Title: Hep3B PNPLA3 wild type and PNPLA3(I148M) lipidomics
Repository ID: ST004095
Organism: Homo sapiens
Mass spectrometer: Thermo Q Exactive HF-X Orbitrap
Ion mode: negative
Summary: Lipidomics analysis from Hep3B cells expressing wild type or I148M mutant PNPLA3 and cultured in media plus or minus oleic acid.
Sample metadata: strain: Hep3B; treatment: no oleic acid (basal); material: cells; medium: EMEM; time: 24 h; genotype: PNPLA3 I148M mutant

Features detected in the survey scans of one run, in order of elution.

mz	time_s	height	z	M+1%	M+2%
1189.7658	953	7.1e4	1	84	-
856.6066	953	5.2e4	-	-	-
312.1719	953	4.5e4	-	-	-
818.6281	954	2.5e5	1	61	38
1477.8766	954	8.6e4	1	66	-
716.6181	954	5.5e4	-	-	-
271.2279	954	5.4e4	-	-	-
961.6724	954	5.4e4	-	-	-
1129.7484	954	4.9e4	-	-	-
782.6526	955	3.3e5	1	51	-
691.5684	955	1.5e5	1	50	-
1198.8052	955	1.0e5	1	66	-
964.6316	955	8.8e4	1	50	-
367.2644	955	7.6e4	-	-	-
678.6048	955	6.9e4	-	-	-
297.1621	955	4.7e4	-	-	-
299.2590	955	4.3e4	-	-	-
845.6478	956	7.8e4	-	-	-
483.4419	956	7.1e4	-	-	-
839.6192	956	6.5e4	-	-	-
771.5768	956	4.0e4	-	-	-
285.9085	956	4.0e4	-	-	-
1222.8042	956	3.8e5	1	87	30
870.6219	957	2.1e5	1	61	-
868.6448	957	2.1e5	-	-	-
880.6883	957	5.6e4	-	-	-
799.6638	957	4.3e4	-	-	-
650.5172	958	6.4e4	-	-	-
984.5938	958	4.3e4	-	-	-
916.6034	959	1.6e5	1	55	-
858.6288	959	1.3e5	-	-	-
1644.3350	959	7.4e4	1	63	-
810.5290	959	4.6e4	-	-	-
440.4188	959	4.4e4	-	-	-
884.6931	960	1.9e5	1	42	-
288.9364	960	6.3e4	-	-	-
1103.6102	960	6.0e4	1	69	-
780.5920	960	5.2e4	-	-	-
967.6350	961	2.6e5	1	54	18
869.6469	961	1.1e5	-	-	-
1029.6059	961	7.1e4	-	-	-
945.6400	961	5.4e4	1	80	-
996.6139	961	4.3e4	-	-	-
1171.5971	961	4.0e4	-	-	-
874.6314	962	2.6e5	1	54	20
961.6181	962	1.1e5	-	-	-
821.6312	962	8.2e4	-	-	-
1097.5913	962	5.3e4	-	-	-
359.0708	962	4.7e4	-	-	-
761.6394	962	4.4e4	-	-	-
894.6604	963	1.8e5	-	-	-
1035.6223	963	1.2e5	1	48	-
954.6423	963	8.5e4	1	67	-
867.5929	963	8.5e4	-	-	-
742.5750	963	5.7e4	-	-	-
920.6306	963	4.7e4	-	-	-
883.6918	964	2.9e5	-	-	-
918.6232	964	1.9e5	-	-	-
640.5889	964	1.5e5	1	44	-
928.6262	964	1.2e5	1	50	-
708.5765	964	1.1e5	1	48	-
1277.8448	964	5.2e4	1	82	-
893.6481	964	4.3e4	-	-	-
889.6184	964	4.1e4	-	-	-
778.6165	964	2.3e5	1	56	-
710.6281	964	1.7e5	1	57	-
902.6565	964	4.1e4	-	-	-
895.6637	965	1.0e5	-	-	-
919.6268	966	1.2e5	-	-	-
1337.8647	967	1.5e5	1	72	30
786.6030	967	6.7e4	1	45	-
936.6712	968	2.5e5	1	67	22
695.5956	968	2.2e5	1	43	-
632.5988	968	2.1e5	1	44	-
692.6197	968	1.2e5	1	53	-
760.6088	968	1.2e5	-	-	-
1004.7250	968	1.1e5	1	55	-
203.0597	968	8.4e4	-	-	-
236.1052	968	6.5e4	-	-	-
221.8785	968	5.7e4	-	-	-
1519.8487	968	5.3e4	1	75	-
1190.7703	968	5.1e4	-	-	-
1055.7331	968	4.4e4	1	78	-
1373.8422	968	4.3e4	-	-	-
835.6277	969	3.5e5	1	34	-
668.5760	969	2.2e5	1	52	37
792.5835	969	1.9e5	1	50	17
1471.3622	969	8.0e4	-	-	-
1538.3526	969	5.9e4	1	93	-
1060.7515	970	6.6e4	1	82	-
902.6100	970	6.2e4	1	54	-
744.5966	970	5.1e4	-	-	-
861.5965	970	4.3e4	-	-	-
890.5892	971	3.2e5	1	47	24
708.6148	971	3.1e5	1	39	-
662.6092	971	1.2e5	-	-	-
1264.7758	971	1.1e5	1	72	27
1150.7830	971	1.1e5	1	50	-
808.6672	971	1.0e5	1	57	-
958.5763	971	9.9e4	1	47	-
